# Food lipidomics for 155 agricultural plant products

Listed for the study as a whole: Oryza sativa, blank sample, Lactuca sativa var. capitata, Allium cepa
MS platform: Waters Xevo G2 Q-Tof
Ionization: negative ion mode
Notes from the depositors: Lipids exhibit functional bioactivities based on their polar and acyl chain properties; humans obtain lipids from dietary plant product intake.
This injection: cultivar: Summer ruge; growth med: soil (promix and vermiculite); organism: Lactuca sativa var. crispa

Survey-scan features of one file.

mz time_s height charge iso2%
868.620 349 4.3e2 - -
910.582 349 1.9e2 - -
858.659 349 6.9e2 - -
937.535 349 5.6e2 - -
735.538 349 4.0e2 - -
898.644 349 3.7e2 1 -
861.645 349 3.0e2 - -
694.448 349 1.8e2 - -
859.661 350 6.3e2 1 -
556.506 350 6.2e2 1 -
123.054 350 3.6e2 - -
495.476 350 3.4e2 - -
936.688 350 2.3e2 - -
142.881 350 2.0e2 - -
887.656 350 7.0e2 - -
721.612 350 5.8e2 - -
802.555 350 2.7e2 - -
602.523 350 2.4e2 - -
485.281 350 1.6e2 - -
786.640 350 1.5e2 - -
1096.741 350 6.3e2 1 -
695.471 350 6.1e2 - -
925.677 350 1.6e2 - -
849.619 350 1.6e2 - -
767.663 351 6.2e2 - -
1131.705 351 4.8e2 - -
800.552 351 2.3e2 - -
694.461 351 3.1e2 - -
770.653 351 2.5e2 - -
715.613 351 1.7e2 - -
772.638 352 4.1e2 - -
909.669 352 2.7e2 - -
796.650 352 2.6e2 - -
799.596 352 1.8e2 - -
770.663 352 3.6e2 - -
823.643 352 3.2e2 - -
938.643 352 2.6e2 - -
771.642 352 2.2e2 - -
563.503 352 2.0e2 - -
766.670 353 6.3e2 - -
180.834 353 5.0e2 - -
842.583 353 3.3e2 - -
847.615 353 5.1e2 - -
887.649 353 5.1e2 - -
1030.726 353 3.2e2 - -
768.649 353 3.2e2 - -
752.640 353 1.8e2 - -
801.609 353 1.6e2 - -
748.653 354 5.1e2 - -
1125.698 354 2.4e2 - -
940.537 354 2.0e2 - -
736.544 354 1.9e2 - -
792.608 355 7.1e2 1 -
1030.744 355 4.8e2 - -
320.725 355 2.6e2 - -
733.619 356 4.9e2 - -
778.656 356 4.9e2 - -
782.636 356 4.8e2 - -
847.651 356 2.6e2 - -
922.690 356 2.4e2 - -
696.472 357 2.9e2 - -
320.712 357 2.9e2 - -
704.604 357 2.4e2 - -
936.623 358 2.4e2 - -
935.618 358 2.2e2 - -
322.715 358 2.0e2 - -
180.841 359 6.6e2 - -
109.042 359 6.1e2 - -
912.669 359 5.6e2 1 -
573.492 359 3.3e2 - -
930.725 359 2.9e2 - -
895.644 360 5.1e2 - -
694.445 360 4.1e2 - -
836.626 360 2.5e2 - -
894.615 360 2.1e2 - -
888.653 362 3.1e2 - -
954.720 362 2.3e2 - -
925.602 363 3.5e2 - -
844.601 363 2.4e2 - -
559.470 363 2.1e2 - -
669.456 363 3.1e2 - -
748.610 363 2.9e2 - -
142.881 363 2.6e2 - -
697.473 363 2.2e2 - -
824.549 365 2.0e2 - -
144.882 366 3.4e2 - -
886.664 366 3.3e2 - -
1057.749 366 3.0e2 1 -
561.490 366 2.7e2 - -
697.473 366 2.2e2 - -
815.612 366 2.1e2 - -
600.528 366 1.6e2 - -
1081.755 367 7.0e2 1 34
888.665 367 3.1e2 - -
136.049 367 1.5e2 - -
1072.737 367 3.3e2 - -
883.666 367 5.5e2 - -
743.654 367 2.5e2 - -
195.815 367 1.8e2 - -
752.655 367 1.6e2 - -
874.680 368 3.7e2 - -
938.529 368 3.2e2 - -
732.627 368 3.1e2 - -
900.670 368 3.0e2 - -
897.678 368 2.9e2 - -
852.637 368 2.6e2 1 -
759.650 368 2.5e2 - -
176.841 368 5.7e2 - -
696.643 368 3.3e2 - -
902.684 368 2.6e2 - -
773.661 369 3.3e2 - -
873.690 369 3.6e2 - -
742.640 369 2.6e2 - -
814.563 369 2.0e2 - -
142.882 369 1.8e2 - -
876.642 370 4.8e2 - -
106.041 370 3.1e2 - -
796.672 370 2.4e2 - -
822.648 370 2.0e2 - -
782.641 370 1.8e2 - -
794.661 371 4.3e2 - -
792.659 371 3.2e2 - -
423.422 371 1.9e2 - -
762.601 372 6.4e2 - -
505.457 372 4.7e2 - -
725.654 372 3.7e2 - -
937.521 372 3.7e2 - -
843.592 372 2.8e2 - -
691.426 372 1.6e2 - -
761.578 372 5.5e2 1 -
1127.733 372 4.8e2 - -
798.627 372 4.5e2 - -
692.430 372 2.7e2 - -
904.668 372 1.9e2 - -
180.842 373 4.5e2 - -
144.883 373 3.1e2 - -
822.663 373 1.9e2 - -
825.614 373 1.6e2 - -
939.527 373 1.5e2 - -
916.680 374 2.9e2 - -
134.031 374 1.7e2 - -
1101.768 374 1.6e2 - -
898.695 374 3.9e2 - -
934.711 374 3.7e2 1 -
697.472 374 2.0e2 - -
773.646 374 4.3e2 - -
808.600 374 2.5e2 - -
913.682 374 2.3e2 - -
1093.754 374 2.0e2 - -
123.055 374 1.7e2 - -
945.753 375 4.3e2 - -
1066.739 375 2.5e2 - -
909.692 375 2.2e2 - -
691.441 375 2.2e2 - -
802.568 375 2.0e2 - -
826.642 375 5.7e2 - -
852.648 375 2.7e2 - -
125.037 375 2.3e2 - -
961.733 375 1.6e2 - -
966.659 375 1.6e2 - -
1092.746 375 3.3e2 - -
903.685 375 2.5e2 - -
601.514 375 3.5e2 - -
1128.719 375 2.1e2 - -
906.663 375 1.9e2 - -
121.040 376 1.5e2 - -
672.470 376 4.6e2 - -
124.053 376 2.9e2 - -
937.651 376 1.8e2 - -
872.659 376 4.4e2 - -
853.664 376 2.6e2 - -
903.667 376 2.4e2 - -
1032.785 376 2.0e2 - -
197.809 376 4.6e2 - -
826.632 376 4.1e2 - -
142.886 376 3.6e2 - -
814.536 376 2.7e2 - -
853.644 376 2.4e2 - -
322.713 376 1.7e2 - -
809.607 376 1.5e2 - -
841.647 377 5.2e2 - -
842.587 377 3.6e2 - -
936.706 377 2.5e2 - -
1004.760 377 1.9e2 - -
182.840 377 1.7e2 - -
851.662 377 1.5e2 - -
877.653 377 5.9e2 - -
911.682 377 2.7e2 - -
876.656 377 5.9e2 - -
673.479 377 4.4e2 - -
697.463 377 2.4e2 - -
322.720 377 2.1e2 - -
758.465 377 1.8e2 - -
453.464 377 4.7e2 - -
842.657 377 3.1e2 - -
1080.780 377 3.0e2 - -
871.673 378 6.8e2 - -
887.681 378 5.0e2 - -
1056.767 378 4.6e2 - -
819.535 378 2.0e2 - -
453.455 378 3.7e2 - -
872.577 378 3.0e2 - -
144.878 378 2.3e2 - -
199.803 378 2.2e2 - -
669.450 378 4.7e2 - -
587.498 379 5.1e2 - -
1074.743 379 3.0e2 - -
1047.716 379 5.4e2 1 -
1082.770 379 3.5e2 - -
828.646 379 3.8e2 - -
937.532 379 3.6e2 - -
670.466 379 2.0e2 - -
1081.787 379 1.8e2 - -
870.618 380 6.7e2 - -
710.664 380 6.2e2 - -
505.457 380 4.6e2 - -
1075.734 380 2.0e2 - -
791.428 380 1.7e2 - -
692.432 380 2.0e2 - -
187.942 380 1.6e2 - -
764.604 380 1.6e2 - -
911.689 380 6.5e2 - -
916.697 380 4.7e2 - -
142.883 380 4.2e2 - -
800.549 380 1.8e2 - -
696.471 380 4.4e2 - -
144.880 380 3.5e2 - -
576.501 380 3.0e2 - -
802.559 380 3.0e2 - -
726.560 380 2.1e2 - -
454.460 380 1.7e2 - -
669.455 381 5.8e2 - -
809.632 381 3.6e2 - -
966.652 381 2.8e2 - -
871.627 381 6.0e2 1 -
669.438 381 4.9e2 - -
711.660 381 3.8e2 - -
726.657 381 3.5e2 - -
584.532 381 3.3e2 - -
808.640 381 5.4e2 - -
793.422 381 4.1e2 - -
1056.780 381 3.8e2 - -
137.006 381 1.8e2 - -
514.502 381 1.6e2 - -
324.715 381 2.1e2 - -
938.533 381 2.1e2 - -
888.692 381 1.6e2 - -
912.701 382 6.9e2 - -
842.592 382 4.7e2 - -
901.678 382 3.4e2 - -
1074.728 382 3.2e2 - -
1442.904 382 3.0e2 - -
591.538 382 1.7e2 - -
673.481 382 3.0e2 - -
873.629 382 2.4e2 - -
886.690 382 3.0e2 - -
123.054 382 2.2e2 - -
873.672 382 4.0e2 - -
829.642 382 3.4e2 - -
577.559 382 2.2e2 - -
672.472 383 5.2e2 - -
577.506 383 3.9e2 - -
182.837 383 2.4e2 - -
758.651 383 3.4e2 - -
1073.755 384 3.9e2 1 -
1083.770 384 3.4e2 - -
195.814 384 2.4e2 - -
593.509 384 1.6e2 - -
1090.739 385 2.9e2 - -
1063.717 385 2.8e2 - -
1041.724 385 2.1e2 - -
1125.684 385 2.0e2 - -
430.628 385 1.6e2 - -
552.545 386 3.9e2 - -
1069.746 386 3.3e2 - -
697.476 386 3.1e2 - -
900.673 386 2.3e2 - -
320.717 386 2.1e2 - -
1105.731 386 3.9e2 1 -
670.450 386 3.4e2 - -
899.699 386 1.9e2 - -
731.623 386 1.8e2 - -
322.716 387 2.0e2 - -
673.470 388 2.6e2 - -
1126.707 388 1.8e2 - -
766.622 388 1.8e2 - -
551.541 388 6.7e2 - -
197.809 388 4.0e2 - -
1104.738 388 3.4e2 - -
199.804 388 2.1e2 - -
1091.740 388 3.5e2 - -
916.695 388 3.0e2 - -
691.435 388 2.4e2 - -
756.646 388 1.5e2 - -
694.444 388 3.8e2 - -
1441.909 389 4.6e2 - -
937.531 389 4.5e2 - -
533.502 389 4.1e2 - -
827.603 389 3.7e2 - -
842.595 389 2.5e2 - -
769.437 389 2.2e2 - -
617.560 389 1.9e2 - -
1095.760 389 1.8e2 - -
855.672 389 4.3e2 - -
601.507 389 2.4e2 - -
106.040 389 2.3e2 - -
870.631 389 6.4e2 - -
672.476 389 4.9e2 - -
763.601 389 4.6e2 - -
874.711 389 2.5e2 - -
231.934 389 1.8e2 - -
673.487 389 3.6e2 - -
828.622 389 3.0e2 - -
939.547 389 1.8e2 - -
1069.762 390 2.2e2 - -
904.672 390 2.2e2 - -
669.453 390 5.6e2 - -
762.591 390 5.2e2 - -
802.553 390 3.2e2 - -
902.694 390 2.7e2 - -
195.810 390 2.6e2 - -
551.547 390 2.1e2 - -
669.443 390 5.0e2 - -
1443.908 390 2.1e2 - -
653.564 390 2.0e2 - -
694.455 390 5.0e2 - -
937.545 390 2.6e2 - -
938.516 391 2.4e2 - -
765.611 391 4.4e2 - -
873.680 391 3.9e2 - -
1094.773 391 2.6e2 - -
871.625 391 2.5e2 - -
1442.909 391 4.4e2 - -
827.619 391 4.0e2 - -
1129.745 391 3.1e2 - -
320.718 391 2.7e2 - -
868.601 392 1.9e2 - -
814.557 392 1.8e2 - -
877.659 392 1.7e2 - -
324.722 392 1.9e2 - -
1007.778 392 2.3e2 - -
485.281 392 2.0e2 - -
845.699 392 3.6e2 - -
587.501 392 3.2e2 - -
144.883 392 2.8e2 - -
542.524 392 2.7e2 - -
692.421 392 2.6e2 - -
856.679 392 2.6e2 - -
843.604 392 1.6e2 - -
322.712 392 1.5e2 - -
1057.807 393 2.1e2 - -
770.432 393 1.8e2 - -
846.709 393 3.9e2 - -
925.696 393 2.9e2 - -
901.699 393 2.2e2 - -
195.811 393 3.4e2 - -
758.449 393 1.6e2 - -
938.523 393 2.2e2 - -
842.588 394 3.1e2 - -
136.050 394 2.0e2 - -
654.575 394 1.5e2 - -
764.618 394 6.0e2 - -
1058.794 394 4.4e2 - -
142.882 394 3.6e2 - -
543.526 394 2.0e2 - -
792.416 394 1.5e2 - -
694.455 394 5.4e2 - -
697.484 394 3.6e2 1 -
106.041 394 2.8e2 - -
763.594 395 5.7e2 - -
730.642 395 5.2e2 - -
915.681 395 3.9e2 - -
791.418 395 2.2e2 - -
732.631 395 1.7e2 - -
1445.953 395 4.9e2 - -
534.501 395 3.8e2 - -
731.642 396 3.9e2 - -
1442.914 396 3.7e2 - -
730.652 396 3.7e2 - -
137.011 396 2.3e2 - -
627.561 396 4.9e2 - -
928.702 396 6.0e2 - -
627.554 396 5.2e2 - -
1446.952 396 3.2e2 - -
199.802 396 2.2e2 - -
127.055 396 1.8e2 - -
1061.780 396 1.6e2 - -
1057.795 396 6.8e2 - -
696.475 396 3.9e2 - -
937.541 396 3.1e2 - -
195.811 396 2.6e2 - -
588.523 396 2.0e2 - -
814.544 396 1.6e2 - -
914.677 397 5.1e2 - -
673.478 397 3.1e2 - -
871.620 397 2.8e2 - -
485.291 397 1.7e2 - -
148.052 397 1.8e2 - -
792.638 397 1.6e2 - -
915.697 397 3.8e2 - -
